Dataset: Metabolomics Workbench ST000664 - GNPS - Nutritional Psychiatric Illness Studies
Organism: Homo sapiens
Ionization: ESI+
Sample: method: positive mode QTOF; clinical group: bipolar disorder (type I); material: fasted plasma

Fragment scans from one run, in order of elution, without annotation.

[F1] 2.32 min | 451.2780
451.2779  100
434.1674  28
434.1468  6
433.3714  12
415.3636  6
392.3025  6
392.2773  3
313.2086  11
295.1969  43
248.2022  9
195.0463  6
59.0629  54

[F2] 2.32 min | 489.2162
472.3116  14
433.1629  34
429.0197  9
387.1259  7
377.0972  88
369.2177  5
321.0269  38
295.1977  5
294.9961  59
267.1095  5
254.9820  7
250.9942  33
241.0691  4
237.0873  4
237.0811  7
232.9845  100
217.0182  4
195.0408  6
195.0281  5
148.8897  32
147.0379  6
147.0206  7
146.8739  9

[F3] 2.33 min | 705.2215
705.2279  100
664.3687  6
664.3377  12
633.4550  8
546.3915  19
511.2653  11
511.2204  18
511.2008  13
511.1839  15
455.1606  10
455.1410  24
217.0177  40
195.0384  2

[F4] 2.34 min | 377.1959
377.1988  100
360.3134  7
360.0449  2
317.1865  18
317.0232  6
313.2176  2
295.1958  22
274.9743  5
256.9624  42
217.0128  3
214.9573  3
196.9182  6
195.0375  9
98.9749  3

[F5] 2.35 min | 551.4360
551.4332  89
491.2223  18
411.1844  3
313.2052  21
295.2242  4
295.1939  100
232.9801  7
185.0775  4
184.0780  4
59.0626  5

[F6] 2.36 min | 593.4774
593.4695  100
576.4721  42
575.4655  25
558.4620  45
557.4564  13
552.4308  2
540.4565  8
539.4364  3
535.3526  2
533.3076  3
533.2804  4
533.2460  1
522.4441  3
491.2705  1
476.3871  2
475.3835  2
473.2457  5
462.3655  5
461.3635  2
460.3564  2
459.3804  2
442.3734  1
420.3412  2
404.3600  3
403.3525  3
399.3275  4
390.3496  2
389.3407  6
332.2707  2
305.2487  2
296.2030  3
295.2257  3
295.1898  2
280.2334  7
279.2314  9
277.2163  4

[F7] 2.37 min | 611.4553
594.4826  80
576.4712  100
575.4720  4
569.4580  4
558.4590  54
551.4371  51
551.2398  6
540.4568  5
530.4753  4
524.3614  5
522.4420  7
491.2256  4
491.1998  3
490.2182  4
489.2234  5
476.3714  3
464.3481  5
404.3620  21
403.3520  6
402.3476  3
390.3468  4
355.2223  3
354.2347  4
313.2357  4
313.2031  12
297.2502  4
296.2272  4
295.1961  75
280.2361  19
279.2325  14
278.2227  4
277.2165  5
232.9792  4
209.1521  3
184.0686  3

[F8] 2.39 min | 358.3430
358.3462  21
341.0926  100
256.9649  29
229.0464  11
196.9196  4
165.0696  4
153.0732  6
152.0606  10
98.9743  3
59.0629  43

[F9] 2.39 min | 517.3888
517.3840  100
461.2009  4
461.1820  11
405.1371  10
405.1199  5
377.1910  1
369.1701  2
353.2530  5
349.0638  3
322.2569  2
321.2597  1
321.2428  9
303.2565  3
303.2303  5
301.2139  2
295.1845  1
293.2237  2
239.1582  7
237.1705  2
237.1428  18
223.0667  1
219.1373  3
218.0148  2
217.0191  10
195.0378  1
79.0062  1
59.0614  1

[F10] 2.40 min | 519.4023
519.3953  81
502.2384  9
502.2232  40
501.3886  19
484.4035  6
484.3776  12
484.3694  6
483.3759  12
466.3966  12
460.2419  15
459.1945  100
434.1687  12
378.1386  5
378.1002  5
377.1938  8
355.2559  10
325.2767  11
325.2176  15
301.2073  24
301.1937  7
217.0175  6
195.0404  9
147.0186  3
120.0916  5
59.0652  4

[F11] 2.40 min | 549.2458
507.2225  7
490.3059  9
490.2832  18
489.3304  9
489.2932  7
489.2719  8
489.2243  100
427.0156  3
293.0043  12
232.9824  35
195.0348  4

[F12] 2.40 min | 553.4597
536.4116  28
512.2084  9
512.1892  9
493.3390  72
493.2104  72
446.0083  34
389.1194  8
359.2559  46
233.0007  6
195.0358  68
184.0807  11
116.9679  4
59.0628  100

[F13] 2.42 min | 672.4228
672.4220  100
655.5289  5
655.4916  24
655.4500  3
613.3699  4
613.3386  14
612.4205  8
573.4529  5
568.3240  20
568.3021  3
559.0625  2
552.4316  5
524.3645  11
489.3805  6
489.3650  8
489.3401  9
465.2585  1
465.2331  40
459.2751  4
221.1365  4
195.0387  6
184.0903  4
184.0701  3
177.1091  7
133.0869  6
100.1124  2
89.0586  3

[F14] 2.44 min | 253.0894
253.0898  11
195.0365  100
134.9789  6
116.9684  63
59.0629  38

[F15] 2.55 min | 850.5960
850.5884  100
791.4485  5
667.4573  2
656.4741  1
656.4324  2
656.4045  1
568.3376  6
546.3525  40
524.3752  3
487.2767  8
465.2340  12

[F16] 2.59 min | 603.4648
603.4625  74
339.2205  12
321.2107  100

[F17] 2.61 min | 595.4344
595.4312  100
578.4862  6
577.4836  13
560.4738  13
559.4721  6
542.4639  2
541.4816  1
524.4539  1
464.3864  1
463.3742  2
435.3533  2
405.3723  2
401.1942  14
391.3561  1
319.2058  1
316.2000  4
315.2534  1
293.2434  1
281.2512  1
280.2365  1
279.2322  3

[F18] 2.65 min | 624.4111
607.4905  33
607.4540  100
589.5112  55
589.4478  11
589.4186  44
562.3303  32
562.3038  16
504.2276  41
503.2615  20
465.2181  39
429.3727  28
365.3056  26
323.2600  16
207.0179  45
59.0633  42

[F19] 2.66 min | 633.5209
633.5197  100
631.4404  2
616.1532  7
615.1779  1
557.1857  3
515.2511  3
373.2274  1
355.2179  2
355.2079  3
353.2321  1
353.1994  3
353.1791  1
335.1924  2
195.0376  3
59.0626  14

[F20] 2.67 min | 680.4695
663.4511  78
659.2903  8
620.2664  9
617.3975  5
607.4000  20
607.3712  9
551.3457  12
551.3140  6
495.2706  14
495.2478  6
184.0730  100

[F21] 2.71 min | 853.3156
853.3121  100
659.2853  69
217.0181  30

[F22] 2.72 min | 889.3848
889.3842  28
695.3566  30
253.0892  100
195.0359  30
59.0628  7

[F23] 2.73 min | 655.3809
638.3062  100
637.3041  5
582.2453  42
581.2433  13
526.1832  13
525.1800  6
393.0865  3
337.0253  3

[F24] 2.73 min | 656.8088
656.8094  8
654.3345  8
640.3091  27
639.3107  100
638.3008  9
637.3028  61
584.2509  8
583.2470  47
582.2474  17
581.2438  19
527.1887  10
526.1817  7
525.1828  7
394.0919  3
337.0208  4

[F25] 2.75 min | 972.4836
972.4736  13
654.3298  22
637.3044  100
581.2382  19
525.1774  3

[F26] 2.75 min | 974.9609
974.9508  38
659.2870  60
654.3209  10
640.3024  5
639.3085  4
638.3093  5
637.3022  100
582.2360  3
581.2447  15
525.1756  5

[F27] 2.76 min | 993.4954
696.3562  32
695.3862  6
695.3519  52
659.2755  4
655.3386  5
654.3317  10
654.3006  4
639.3176  6
638.3065  51
637.3036  100
582.2612  4
582.2373  8
581.2326  11
525.1848  4

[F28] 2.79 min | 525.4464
525.4530  23
507.4401  3
507.4014  3
507.3675  42
489.4223  6
471.4103  9
469.1331  4
469.1165  14
465.2126  4
413.0578  5
342.3091  6
341.3005  4
217.0164  5
195.0361  7
185.0770  25
184.0733  100
125.0000  6
105.1115  7
104.1082  19
86.0992  5

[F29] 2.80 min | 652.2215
635.4754  11
635.4203  8
635.2673  4
617.4095  4
616.1933  4
592.1524  5
590.2188  9
567.4210  5
531.2464  9
523.1872  3
504.2605  3
470.1927  5
321.2072  11
313.2203  5
309.2912  12
307.2660  5
253.0885  5
184.0727  100
155.1015  4
125.0029  3

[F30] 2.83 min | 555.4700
555.4693  100
553.7088  2
538.1381  2
537.4299  4
537.2823  1
519.4863  1
519.4212  1
511.2706  1
497.2879  4
497.2714  5
495.3528  3
495.1895  1
484.4230  1
473.2367  3
473.2138  3
435.3075  5
409.2574  1
391.2193  1
390.9673  1
372.1013  19
371.1001  9
361.2429  3
356.1070  1
356.0701  12
355.0991  3
355.0639  6
282.0622  2
281.0491  5
268.0149  2
268.0002  4
267.0016  1
224.0650  4
223.0604  5
208.0264  3
207.0344  2
59.0628  20

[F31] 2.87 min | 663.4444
663.4528  100
646.4620  1
645.4446  1
628.4778  1
627.5317  2
619.3089  1
619.1087  1
607.4084  3
607.3865  8
603.4037  1
603.3638  3
575.4824  1
573.4352  3
551.3648  1
551.3224  7
546.4595  1
543.3594  3
495.2961  1
495.2733  9
495.2545  4
469.3392  1
469.3018  1
439.2087  1
439.1914  1
434.1546  4
433.1479  4
427.3335  12
359.2198  2
335.0534  1
195.0525  1
195.0360  4
184.0727  1
119.0970  1
88.0736  1

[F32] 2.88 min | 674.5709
674.5679  100
639.4573  3
638.4261  4
636.4193  1
636.3890  1
633.4584  1
632.4386  3
616.4963  1
616.2133  1
616.1688  6
615.4113  1
614.4186  28
614.1838  6
614.1597  1
613.4073  4
612.4284  1
611.4125  1
596.4050  2
575.4684  2
561.0455  1
557.4500  2
513.3120  3
475.3786  1
433.1574  11
433.1337  3
403.3466  1
377.0908  7
195.0416  1
184.0730  32
100.1120  16
83.0860  2

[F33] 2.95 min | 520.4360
503.4380  7
503.4052  100
503.3132  13
503.2986  7
502.3954  30
502.3435  6
502.3212  17
485.3957  61
467.4088  3
460.3098  13
449.4078  6
433.1574  9
391.2993  12
326.2748  17
326.2581  8
279.2248  15
256.9584  9
239.1740  5
223.1680  25
221.1408  4
184.0738  67
177.1163  6
175.1449  4
175.1020  4
145.1199  14
139.0763  3
133.0885  19
131.0921  3
125.0038  6
123.1144  5
121.1018  6
104.1112  8
100.1174  4
100.1111  5
95.0886  4
89.0633  8

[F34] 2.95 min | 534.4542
534.4576  56
517.4219  100
517.2640  5
517.2293  10
499.3998  19
454.3778  15
433.1471  5
397.0382  5
391.3228  3
377.1003  8
321.0351  12
319.2664  4
317.2673  3
293.2355  4
279.2372  18
279.2208  4
237.1867  34
195.0311  4
166.0687  4
125.0046  4
109.1041  5
95.0884  9
81.0747  7

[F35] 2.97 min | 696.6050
696.6110  86
679.5176  3
637.4077  3
637.3250  6
636.4623  100
636.3860  17
636.3203  4
635.4413  8
634.4572  8
634.3970  4
581.5440  58
356.2170  9
355.2262  8
309.2740  5
184.0749  5
100.1138  13
60.0653  4
59.0638  21

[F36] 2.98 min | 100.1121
100.1141  53
83.0874  70
55.0574  100
53.0417  5

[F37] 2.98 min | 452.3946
452.3908  100
435.3666  82
417.3702  10
417.3356  8
399.3347  8
258.2889  13
239.1495  87
211.1299  3
177.1075  6
134.0370  3
133.0847  29
89.0596  13
59.0620  4

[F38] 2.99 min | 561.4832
543.4766  100
525.4511  80
445.4431  45
431.3437  11
419.3779  33
325.2884  39
239.1911  33

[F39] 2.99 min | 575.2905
557.4596  100
539.4536  30
539.4327  4
521.4523  6
461.3618  7
433.3382  10
433.1569  36
425.3412  8
403.3673  4
389.3425  5
387.3630  7
377.0842  7
377.0685  4
335.1673  8
291.2218  5
279.2439  7
279.1083  3
121.0948  3

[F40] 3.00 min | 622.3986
622.4025  100
619.4973  9
587.4771  12
562.3421  10
247.1301  4
217.1188  3
196.0387  7
195.0351  5
184.0717  29
